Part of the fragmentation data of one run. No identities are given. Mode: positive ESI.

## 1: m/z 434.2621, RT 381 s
strong (>30%): 133.070 135.082 165.018 188.039 205.125 212.993 221.112 227.797 411.861 432.305

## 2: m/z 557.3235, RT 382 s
strong (>30%): 104.107 109.076 164.084 210.756 239.233 240.241 302.056 313.272 333.126 555.269

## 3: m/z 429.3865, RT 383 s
strong (>30%): 116.071 129.100 130.108 136.090 147.113 155.082
medium (5-30%): 114.052 147.091 267.929 411.363

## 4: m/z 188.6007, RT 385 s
strong (>30%): 83.011 100.959 108.095 120.053 141.040 142.077 147.074 151.049 156.081 165.082

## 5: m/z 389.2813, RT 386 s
strong (>30%): 107.071 115.045 125.035 149.019 154.088 155.177 198.988 271.083 284.994 342.067

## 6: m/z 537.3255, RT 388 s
strong (>30%): 174.135 179.079 187.145 242.293 309.147 327.980 346.903 362.860 452.824 534.357

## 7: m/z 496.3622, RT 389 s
strong (>30%): 184.072
medium (5-30%): 104.108 123.077 185.074 219.145 236.144 258.113 284.873 313.270 367.190

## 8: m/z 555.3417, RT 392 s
strong (>30%): 233.091 289.153
medium (5-30%): 168.075 177.026 290.155 307.161
weak (<5%): 137.131 234.099 291.158 313.270

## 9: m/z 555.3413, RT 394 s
strong (>30%): 289.154
medium (5-30%): 98.983 139.015 157.099 168.078 177.026 233.092 290.160 307.160 313.276

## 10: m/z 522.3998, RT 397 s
strong (>30%): 139.113 155.038 175.955 184.073 185.088 232.110 236.155 286.320 289.156 462.242

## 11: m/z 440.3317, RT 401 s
strong (>30%): 98.985 145.099 173.022 266.283 284.296 285.296
medium (5-30%): 258.280 267.286 322.027 438.275

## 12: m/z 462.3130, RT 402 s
strong (>30%): 120.966 168.081 176.989 419.252 426.259
medium (5-30%): 143.071 290.209 293.047 339.283 402.251

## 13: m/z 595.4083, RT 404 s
strong (>30%): 133.100 184.070 196.110 293.174 341.306 351.112 413.976 503.065 509.263 535.286

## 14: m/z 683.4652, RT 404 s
strong (>30%): 217.011 248.221 347.137 390.306 403.242 468.760 482.372 502.342 521.243 562.796

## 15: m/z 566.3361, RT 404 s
strong (>30%): 104.106 293.168 435.233 563.314 563.322 564.338
medium (5-30%): 81.970 345.130 371.157 461.236

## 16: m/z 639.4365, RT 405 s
strong (>30%): 282.981 319.169 337.177 400.173 403.709 493.246 538.589 577.322 595.244 596.242

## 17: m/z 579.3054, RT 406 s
strong (>30%): 353.266
medium (5-30%): 191.022 230.990 249.005 364.153 371.309 393.137 485.939 492.724 576.370

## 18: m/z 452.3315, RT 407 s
strong (>30%): 280.297 281.298
medium (5-30%): 155.007 202.122 242.060 360.221 371.179 449.281 450.261 450.294

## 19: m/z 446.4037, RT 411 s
strong (>30%): 95.084 116.113 131.075 193.172 233.026 237.177 238.758 270.297 275.138 401.174

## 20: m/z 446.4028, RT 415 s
strong (>30%): 225.012 239.130 255.263 287.149 287.857 319.169 373.195 379.195 399.294 419.185

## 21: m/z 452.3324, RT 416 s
strong (>30%): 280.298 281.301
medium (5-30%): 98.095 98.983 143.028 153.037 198.052 231.168 279.118 298.303

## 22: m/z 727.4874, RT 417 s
strong (>30%): 157.095 225.092 237.220 270.320 279.181 386.265 394.200 446.838 573.208 723.461

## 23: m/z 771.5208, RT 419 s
strong (>30%): 140.143 270.330 277.199 335.232 363.242 376.249 410.330 419.182 524.802 581.899

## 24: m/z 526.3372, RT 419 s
strong (>30%): 167.987 184.077 236.152 341.305
medium (5-30%): 106.049 292.145 335.167 417.372 464.234 524.396

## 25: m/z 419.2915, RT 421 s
strong (>30%): 84.918 130.022 131.013 140.144 199.128 207.044 230.955 293.132 331.224 417.296

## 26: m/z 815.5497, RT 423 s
strong (>30%): 256.116 316.185 336.264 341.316 365.213 429.234 475.293 516.373 592.267 660.599

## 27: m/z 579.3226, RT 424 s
strong (>30%): 301.140
medium (5-30%): 149.963 245.077 270.322 286.311 302.144 303.148 303.197 305.167 419.167

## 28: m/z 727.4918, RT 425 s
strong (>30%): 137.057 193.114 261.038 288.922 309.171 335.114 383.189 531.278 574.764 605.403

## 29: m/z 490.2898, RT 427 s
strong (>30%): 416.232 417.232 418.229 447.285
medium (5-30%): 116.115 281.106 315.259 401.166 419.177 487.352

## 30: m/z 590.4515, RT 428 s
strong (>30%): 133.084 147.073 177.110 247.198 248.215 269.133 292.230 345.129 349.168 587.344

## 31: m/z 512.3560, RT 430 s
strong (>30%): 98.985 106.047 155.009 167.977 173.020 327.327 338.299 339.280 451.262 510.331

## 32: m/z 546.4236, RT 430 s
strong (>30%): 133.085 173.091 207.996 213.010 247.204 277.196 443.249 461.258 479.246 487.271

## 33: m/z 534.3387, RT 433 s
strong (>30%): 207.996 429.269 447.288 448.286
medium (5-30%): 365.289 399.236 418.136 429.297 531.340 531.379

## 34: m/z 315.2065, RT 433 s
strong (>30%): 117.071 123.114 136.931 154.941 187.141 211.111 228.982 229.943 248.760 307.154

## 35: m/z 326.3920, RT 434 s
strong (>30%): 98.976 103.056 109.096 119.086 136.924 159.086 186.217 195.942 204.147 249.108

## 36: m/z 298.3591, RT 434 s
strong (>30%): 112.082 136.931 154.939 162.925 226.192
medium (5-30%): 95.082 98.980 149.091 176.946 192.953

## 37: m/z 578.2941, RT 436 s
strong (>30%): 216.063 373.229 374.221 390.238 510.295 575.421 576.426
medium (5-30%): 163.113 372.222 546.222

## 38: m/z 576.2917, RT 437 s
strong (>30%): 293.168 294.173 303.216 372.223 374.223 375.219 390.243 439.763 471.205 527.257

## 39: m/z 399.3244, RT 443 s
strong (>30%): 119.080 123.073 133.061 158.036 169.090 236.978 283.204 286.097 286.319 289.155

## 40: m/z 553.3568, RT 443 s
strong (>30%): 184.071 185.132 204.982 211.148 233.120 243.001 451.309 469.273 481.268 553.352

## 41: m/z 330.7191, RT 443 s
strong (>30%): 93.073 140.136 190.171 231.210 240.267 273.000 275.168 284.165 314.069 327.169

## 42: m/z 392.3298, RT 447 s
strong (>30%): 262.175 276.191 390.266
medium (5-30%): 111.077 135.114 151.076 174.127 187.025 230.070 299.191

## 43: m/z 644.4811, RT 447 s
strong (>30%): 104.106 132.101 259.827 317.210 333.200 392.218 392.297 472.213 565.372 571.148

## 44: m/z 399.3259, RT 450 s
strong (>30%): 115.092 123.079 163.114 180.175 189.099 198.133 232.025 303.181 313.195 341.180

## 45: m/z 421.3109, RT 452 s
strong (>30%): 121.096 208.134 237.149 250.141 282.172 292.148 360.241 403.286 404.284 419.266

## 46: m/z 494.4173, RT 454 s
strong (>30%): 150.068 168.076
medium (5-30%): 147.110 207.102 223.834 235.094 268.210 308.143 379.198 435.284

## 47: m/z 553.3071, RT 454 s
strong (>30%): 105.075 110.058 141.994 198.102 259.143 311.269 425.314 469.268 523.276 529.361

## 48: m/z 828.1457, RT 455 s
strong (>30%): 371.956 425.213 427.247 441.914 572.123 599.102 826.118
medium (5-30%): 373.954 376.198 825.247

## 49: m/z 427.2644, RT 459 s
strong (>30%): 106.948 133.058 139.043 155.100 198.049 241.123 245.133 309.109 311.300 385.984

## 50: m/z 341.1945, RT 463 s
strong (>30%): 105.071 109.068 123.114 137.029 139.900 144.048 149.038 166.033 193.050 303.229

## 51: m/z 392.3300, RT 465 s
strong (>30%): 262.177 276.193 390.247
medium (5-30%): 149.026 150.084 222.089 263.181 264.180 327.284 373.160

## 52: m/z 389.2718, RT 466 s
strong (>30%): 262.179 266.121 374.299 387.226
medium (5-30%): 95.084 131.002 132.996 333.281 335.217 341.183

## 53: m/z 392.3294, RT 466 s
strong (>30%): 262.177
medium (5-30%): 112.850 133.099 150.085 152.049 173.131 225.893 236.166 279.164 287.138

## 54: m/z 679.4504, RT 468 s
strong (>30%): 99.087 141.085 283.076 333.275 349.198 371.226 403.361 549.322 677.367 677.445

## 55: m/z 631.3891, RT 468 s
strong (>30%): 123.079 149.095 175.072 199.112 211.146 238.173 247.145 249.128 319.201 544.223

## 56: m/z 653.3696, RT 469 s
strong (>30%): 323.186 373.216 374.301 415.174 575.321 651.235
medium (5-30%): 375.248 471.235 609.357 635.327

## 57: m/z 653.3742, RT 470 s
strong (>30%): 267.122 367.192 373.210 374.309 415.180 557.327 558.310 575.304 576.321 636.346

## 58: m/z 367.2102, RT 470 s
strong (>30%): 110.957 144.063 147.118 191.042 193.064 213.010 237.097 297.106 306.187 329.005

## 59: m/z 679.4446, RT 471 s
strong (>30%): 219.095 237.125 345.181 367.209 371.252 373.206 374.304 379.229 407.216 585.024

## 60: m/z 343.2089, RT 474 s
strong (>30%): 109.101 165.020 169.051 179.042 211.062 229.051 287.229 289.190 305.226 326.168

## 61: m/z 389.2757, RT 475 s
strong (>30%): 343.189
medium (5-30%): 103.053 172.069 177.129 184.043 211.054 215.109 233.103 344.222 361.197

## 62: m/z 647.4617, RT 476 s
strong (>30%): 343.192 344.194 361.201
medium (5-30%): 152.850 332.233 347.179 359.361 362.223 419.310 645.446

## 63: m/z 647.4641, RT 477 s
strong (>30%): 343.192 344.201 361.208
medium (5-30%): 327.211 329.221 349.218 373.210 469.320 645.387 645.475

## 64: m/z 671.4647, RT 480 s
strong (>30%): 367.191 368.203
medium (5-30%): 275.136 343.193 351.217 369.206 373.220 392.294 461.376 531.303

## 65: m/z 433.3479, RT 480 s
strong (>30%): 238.104 256.748 258.281 278.195 333.152 336.203 353.184 373.308 419.184 431.308

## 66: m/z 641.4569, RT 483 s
strong (>30%): 133.088 165.095 186.125 219.180 224.144 259.212 273.188 279.175 335.222 359.173

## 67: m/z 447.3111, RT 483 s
strong (>30%): 119.085 170.098 183.094 193.083 234.110 284.148 335.224 346.217 367.275 409.171

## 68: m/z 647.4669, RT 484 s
strong (>30%): 335.218 343.193
medium (5-30%): 327.218 328.220 333.276 336.221 344.196 347.179 361.203 363.243

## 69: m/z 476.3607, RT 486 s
strong (>30%): 105.083 108.073 167.101 263.201 343.129 343.193 349.204 375.281 403.742 441.357

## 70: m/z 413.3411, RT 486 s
strong (>30%): 155.064 173.095 205.117 209.127 211.126 246.094 261.087 271.034 327.205 403.151

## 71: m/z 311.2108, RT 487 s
strong (>30%): 71.086 99.045 99.073 123.117 127.038 183.099 220.083 290.165
medium (5-30%): 128.051 225.033

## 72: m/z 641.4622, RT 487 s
strong (>30%): 111.115 137.106 206.140 244.161 335.222 356.721 506.360 638.306 639.391 639.461

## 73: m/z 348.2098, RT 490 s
strong (>30%): 133.099 179.141 195.088 204.108 219.172 220.164 247.193 293.213 299.215 317.145

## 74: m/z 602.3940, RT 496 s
strong (>30%): 279.091 289.144 291.154 292.147 333.206 335.217 543.389
medium (5-30%): 223.096 313.706 447.312

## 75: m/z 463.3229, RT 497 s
strong (>30%): 137.097 149.077 173.086 237.116 335.222 351.174 351.224 375.293 422.274 461.351

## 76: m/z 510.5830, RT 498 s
strong (>30%): 123.045 250.103 257.066 281.150 282.314 335.120 492.552 507.276 508.279 508.552

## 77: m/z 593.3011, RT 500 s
strong (>30%): 243.140 279.111 280.142 281.159 301.206 530.346 531.349 590.359 591.273 591.374

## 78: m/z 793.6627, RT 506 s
strong (>30%): 221.174 250.175 266.174 408.310
medium (5-30%): 222.177 236.161 251.176 362.299 405.323 406.288

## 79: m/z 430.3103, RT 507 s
strong (>30%): 101.060 211.010 243.071 249.113 299.140 311.170 318.168 319.169 320.175 339.286

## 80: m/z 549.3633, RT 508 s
strong (>30%): 322.166 377.191 377.267 378.196 378.220 437.216 489.319 490.318 546.372 547.376

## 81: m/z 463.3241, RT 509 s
strong (>30%): 106.103 191.106 232.135 250.146 351.170 399.348 421.096 461.243 461.306 461.363

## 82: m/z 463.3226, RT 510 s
strong (>30%): 179.068 191.110 249.178 250.145 351.180 352.184 443.353 444.358 461.256 461.360

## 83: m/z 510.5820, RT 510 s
strong (>30%): 202.120 220.131 248.124 254.279 282.314 492.536 493.556
medium (5-30%): 221.121 508.333 508.544

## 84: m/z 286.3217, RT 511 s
strong (>30%): 130.121 284.293
medium (5-30%): 64.986 93.069 116.105 121.105 171.034 172.103 215.110 224.165

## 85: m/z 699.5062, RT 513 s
strong (>30%): 371.227
medium (5-30%): 253.048 273.187 317.209 333.147 352.167 361.216 394.188 696.920 697.490

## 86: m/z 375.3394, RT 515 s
strong (>30%): 111.081 119.087 151.111 178.095 180.098 203.086 226.944 296.293 319.233 320.151

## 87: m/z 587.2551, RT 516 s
strong (>30%): 95.088 107.082 165.105 235.115 317.270 328.229 463.318 479.238 496.213 585.499

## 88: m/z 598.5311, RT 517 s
strong (>30%): 76.075 276.947 283.190 284.034 285.287 315.234 319.218 328.215 380.254 596.368

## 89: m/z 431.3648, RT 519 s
strong (>30%): 107.969 124.086 152.986 175.146 181.072 237.015 291.163 321.157 365.196 365.234

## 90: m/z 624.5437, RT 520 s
strong (>30%): 123.080 189.165 270.867 320.142 332.288 396.282 420.909 592.249 621.374 622.405

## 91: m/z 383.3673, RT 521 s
strong (>30%): 109.099 111.043 115.043 123.040 151.162 158.154 211.881 219.145 253.131 368.378

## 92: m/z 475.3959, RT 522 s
strong (>30%): 193.009 344.242 387.326 389.307 401.297 417.201 438.300 456.410 473.328 473.392

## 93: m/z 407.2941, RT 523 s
strong (>30%): 55.014 111.112 122.107 164.088 242.278 262.107 263.119 270.313 309.223 405.329

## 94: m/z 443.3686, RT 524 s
strong (>30%): 144.103 175.108 203.108 332.288 347.173 359.260 375.463 391.205 441.350
medium (5-30%): 209.080

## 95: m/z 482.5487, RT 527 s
strong (>30%): 116.059 191.114 206.072 207.142 253.153 254.279 277.173 309.130 479.271 480.267

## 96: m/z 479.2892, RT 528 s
strong (>30%): 164.918 193.086 223.206 233.112 239.094 254.279 291.088 461.236 464.510 477.355

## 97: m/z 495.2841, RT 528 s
strong (>30%): 117.071 123.079 158.965 161.023 163.148 270.264 275.132 341.056 492.266 493.354

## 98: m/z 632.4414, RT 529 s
strong (>30%): 226.954 251.092 281.136 293.172 307.169 467.305 525.460 545.378 575.360 630.391

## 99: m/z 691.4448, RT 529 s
strong (>30%): 105.075 137.099 157.110 217.099 292.121 359.302 380.106 424.137 525.227 689.469

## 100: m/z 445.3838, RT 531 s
strong (>30%): 133.097 154.056 159.081 181.122 183.099 196.096 375.213 380.249 395.853 443.344

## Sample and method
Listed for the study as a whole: Acropora, Porites
Acquired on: maXis
Study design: Coral holobionts on remote reef islands were sampled along transects across the interface with competing algae or other corals. Samples A to E run from coral, through the interaction zone, into the competitor. The study tests how self versus non-self interactions change the coral metabolome.
Sample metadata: method: maXis qTOF positive mode; material: coral or algae tissue disc; extract: 70% methanol; setting: Starbuck island; transect sample: A
Project: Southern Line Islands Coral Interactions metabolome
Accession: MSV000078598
